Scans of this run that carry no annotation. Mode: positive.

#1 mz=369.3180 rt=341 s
102.092		9
311.295		100
312.297		22
313.303		3
329.155		6
330.158		2
330.211		4
331.161		2

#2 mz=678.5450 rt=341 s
124.999		4
145.029		3
177.053		3
399.155		2
401.179		3
425.255		2
430.154		9
452.074		3
498.178		7
498.200		3
500.187		4
508.577		3
567.363		3
585.403		3
608.474		4
610.492		4
634.361		3
639.258		5
651.370		3
662.390		4
676.468		2
676.515		17
676.559		3
678.545		100

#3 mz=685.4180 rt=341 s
89.061		11
133.084		12
282.276		11
300.290		24
301.294		5
467.245		5
497.323		5
503.311		23
621.363		32
622.372		11
643.346		4
645.337		5
646.433		11
647.440		8
652.361		8
653.382		78
654.381		13
655.383		8
666.212		5
666.484		5
668.469		6
669.366		5
669.401		5
670.374		5
685.414		100

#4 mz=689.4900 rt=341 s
89.059		3
133.087		4
145.063		1
223.160		1
281.151		2
375.261		1
497.289		1
503.294		2
503.316		3
504.283		1
504.311		1
540.214		1
550.477		1
613.179		2
646.425		2
647.462		1
648.383		1
649.288		2
658.445		2
670.480		1
671.385		1
671.440		2
671.498		1
672.466		1
674.455		1
687.471		1
689.492		100

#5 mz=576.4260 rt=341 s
160.071		15
267.077		15
284.102		13
294.145		32
295.146		32
330.197		16
342.206		30
368.221		24
391.338		14
494.336		34
494.356		12
495.340		12
496.191		14
529.379		32
546.365		72
547.386		100
548.390		21
548.416		13
557.368		30
557.392		14
559.388		13
561.348		17

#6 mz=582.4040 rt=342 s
280.134		5
308.164		37
309.168		9
326.174		19
327.176		4
375.303		13
536.355		8
564.404		100
565.407		37
566.414		7
580.405		4
580.472		4

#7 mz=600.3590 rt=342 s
89.061		3
133.088		5
163.038		3
188.028		4
188.038		11
189.042		3
269.190		3
375.308		4
377.320		3
410.208		5
412.224		11
415.244		3
415.259		6
428.228		4
429.229		4
430.237		23
431.230		3
536.350		29
537.357		14
554.362		100
555.364		38
555.437		3
556.375		6
582.333		6
582.359		5
583.356		5

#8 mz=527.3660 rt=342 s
132.082		4
160.075		100
161.080		17
174.053		6
276.266		9
291.269		9
351.289		27
352.289		7
467.357		7
477.337		10
485.279		5
486.319		4
487.296		4
487.389		15
491.359		15
492.357		6
509.371		49
510.368		28
510.395		6
511.378		5

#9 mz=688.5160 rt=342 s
89.061		76
131.083		17
133.085		48
161.119		19
177.057		16
177.112		25
257.128		24
277.087		20
306.030		19
337.160		13
377.279		13
416.784		14
425.266		13
459.279		27
503.301		100
504.287		13
556.273		13
603.171		13
629.340		17
644.200		16
646.367		15
646.443		18
649.243		13
649.338		15
670.416		18
670.463		54
671.495		12
672.424		31
672.504		12
673.449		14
686.496		26

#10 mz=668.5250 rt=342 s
184.073		4
239.065		1
281.162		1
282.281		1
283.271		1
300.297		2
343.117		1
361.284		1
475.354		1
610.450		2
626.477		4
635.430		1
638.431		2
650.437		1
652.368		1
652.435		2
652.463		1
652.618		1
653.462		2
668.521		100

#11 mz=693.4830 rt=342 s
324.151		1
377.318		1
529.329		2
556.226		1
596.243		3
596.412		1
624.012		1
651.285		1
652.264		1
653.336		1
653.389		2
655.276		1
655.324		2
674.476		2
675.419		1
675.487		1
676.543		1
678.432		2
691.515		2
693.478		100

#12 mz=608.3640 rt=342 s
105.071		8
119.080		10
149.134		9
160.081		12
161.135		10
193.099		10
328.127		81
331.201		12
332.066		9
355.117		8
424.311		10
527.213		8
547.366		11
551.335		19
562.370		31
563.376		15
568.230		13
580.378		79
581.386		34
590.358		45
591.286		21
591.355		18
591.409		39
591.451		8
592.429		12
593.255		8
593.350		8
593.403		8
606.430		15
608.358		100

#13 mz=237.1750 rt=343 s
68.028		5
92.967		8
108.963		9
110.094		6
110.977		7
113.941		19
123.117		5
138.071		8
145.028		5
154.971		5
159.112		5
181.102		9
193.101		5
195.088		100
195.929		24
196.076		7
196.092		8
196.122		6
197.090		9
197.928		19
213.943		7
222.097		12

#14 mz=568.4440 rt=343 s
123.117		5
311.294		11
312.298		2
328.320		3
368.354		100
369.355		28
370.358		3
394.368		4

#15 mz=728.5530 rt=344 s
96.045		1
392.279		4
393.282		1
448.304		2
698.493		1
710.526		1
711.539		1
726.526		1
728.545		100

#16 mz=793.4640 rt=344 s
146.061		20
159.093		42
184.072		29
188.070		100
189.072		12
205.100		8
231.077		37
381.104		8
401.318		14
419.332		8
481.345		8
483.325		12
497.343		16
499.362		8
511.319		10
525.317		9
525.337		29
526.337		30
527.352		19
543.345		62
544.351		31
545.360		18
553.324		17
554.333		9
561.359		33
562.353		12
571.343		9
711.413		16
729.425		15
739.406		8
747.439		17
748.441		8
757.420		9
775.436		21
776.437		14
793.465		29

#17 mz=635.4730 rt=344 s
229.133		7
230.139		1
344.201		4
361.226		2
362.214		1
600.440		1
617.467		46
618.471		18
619.475		4
635.479		100

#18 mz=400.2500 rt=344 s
226.029		85
257.224		72
312.268		75
357.136		69
358.129		100
362.159		71
381.363		90
382.355		98

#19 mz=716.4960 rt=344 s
577.524		2
656.470		7
657.477		4
684.462		100
685.464		49
686.472		14
716.495		50

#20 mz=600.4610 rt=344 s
89.061		100
133.089		57
151.078		31
163.037		78
163.049		29
188.038		53
306.108		40
319.089		30
322.109		36
415.260		59
419.285		32
421.297		41
536.356		51
554.360		73
556.374		28
584.366		31
600.463		63

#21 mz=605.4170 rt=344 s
95.085		2
160.073		2
185.103		1
295.095		1
308.164		8
326.159		8
328.132		2
551.334		3
562.364		2
564.211		1
564.298		2
565.287		1
566.231		2
580.364		3
587.348		1
588.401		2
589.362		2
590.324		2
590.361		2
590.420		29
605.423		100

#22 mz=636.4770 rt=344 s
213.136		2
229.132		12
230.135		1
253.151		1
295.163		2
344.202		6
357.173		1
361.231		2
394.310		1
617.419		2
617.467		50
618.468		33
619.348		1
619.391		1
619.420		1
619.472		9
620.477		3
621.456		1
634.492		2
636.485		100

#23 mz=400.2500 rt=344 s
79.054		56
145.095		65
226.026		94
357.180		64
358.141		88
359.166		51
361.124		87
361.167		100
380.169		52
381.339		99
382.354		59
383.154		53
383.370		51

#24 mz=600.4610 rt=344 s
89.059		51
133.086		100
163.038		45
175.144		23
177.110		24
188.030		35
189.030		26
219.054		25
263.238		25
284.217		24
415.256		52
421.299		46
536.354		26
554.365		83
556.367		27
560.272		30
582.368		31
582.395		23
600.459		78

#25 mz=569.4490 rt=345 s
123.117		5
311.294		11
312.297		2
328.320		2
368.353		100
369.356		29
370.358		3
394.368		4

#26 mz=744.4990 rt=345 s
603.535		87
712.491		100
713.483		33
714.479		28
725.488		32
726.485		38
727.473		26
742.549		48

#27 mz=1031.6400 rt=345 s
228.176		11
279.181		13
306.953		10
326.107		10
389.183		34
417.132		14
435.681		15
455.248		12
532.319		13
539.374		14
585.139		11
605.372		37
617.316		100
618.320		35
658.832		10
665.387		50
666.375		24
672.135		12
708.015		12
730.547		69
744.589		11
749.340		12
767.492		12
803.437		81
804.439		11
836.288		15
836.544		11
852.119		11
916.584		12
934.235		10
971.063		11
971.547		29
985.873		19
990.936		11
999.484		12
1000.565		16

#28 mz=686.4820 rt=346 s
89.062		1
133.088		1
160.077		1
184.076		1
200.075		1
253.273		1
257.194		1
282.278		1
283.282		1
293.109		1
294.154		1
300.291		2
301.289		1
405.268		1
406.241		1
430.228		1
503.299		1
566.810		1
612.224		1
635.480		1
645.373		1
661.442		1
668.453		2
669.440		1
669.477		1
670.471		1
684.451		1
684.502		2
686.478		100

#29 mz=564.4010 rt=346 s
96.084		18
160.081		44
226.080		25
291.177		23
340.319		28
368.351		100
441.797		42
509.415		19
523.250		31
524.224		24
525.243		18
526.253		23
546.341		19
547.352		22
547.408		23

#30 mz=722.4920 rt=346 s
130.083		3
163.040		4
173.098		3
209.138		3
340.320		30
341.327		6
377.330		5
396.682		3
460.358		10
461.375		7
474.374		5
477.099		4
498.375		3
646.316		3
681.340		5
682.336		3
689.466		6
690.478		4
691.465		4
692.487		3
703.373		4
705.371		4
720.477		3
720.542		5
722.489		100

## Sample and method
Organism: Lecanicillium psalliotae
MS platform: Xevo TQ MS
Medium: coffee
Strain: H35
Dataset: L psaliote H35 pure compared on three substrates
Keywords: Hyperparasite fungi
